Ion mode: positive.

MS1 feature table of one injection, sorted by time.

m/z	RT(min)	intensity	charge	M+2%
125.969	10.27	6.1e0	-	-
109.021	10.27	3.0e0	-	-
156.999	10.27	7.2e0	-	-
661.348	10.27	2.0e0	-	-
124.961	10.28	4.1e0	-	-
131.968	10.28	4.1e0	-	-
153.981	10.29	1.5e1	-	-
101.068	10.29	7.4e0	-	-
171.149	10.30	5.1e0	-	-
476.285	10.31	2.9e1	-	-
731.291	10.32	1.1e1	-	-
138.990	10.32	9.4e0	-	-
114.019	10.32	4.1e0	-	-
337.246	10.34	1.2e1	-	-
391.285	10.34	5.1e0	-	-
465.866	10.34	2.0e0	-	-
125.961	10.35	3.0e0	-	-
100.014	10.37	1.2e1	-	-
519.334	10.38	3.5e1	-	-
254.912	10.38	4.1e0	-	-
139.989	10.38	3.2e1	-	-
142.992	10.38	6.9e0	-	-
101.075	10.38	6.1e0	-	-
242.889	10.38	5.1e0	-	-
308.879	10.38	2.0e0	-	-
111.983	10.39	1.9e1	-	-
391.305	10.39	6.1e0	-	-
127.967	10.39	5.1e0	-	-
126.965	10.40	7.1e0	-	-
261.233	10.40	7.1e0	-	-
101.509	10.40	6.1e0	-	-
213.886	10.41	7.1e0	-	-
138.979	10.41	6.1e0	-	-
102.032	10.41	5.9e0	-	-
155.969	10.41	2.0e0	-	-
143.962	10.43	2.2e1	-	-
699.372	10.43	2.1e1	-	-
169.981	10.43	1.6e1	-	-
223.987	10.44	1.2e1	-	-
163.994	10.44	8.1e0	-	-
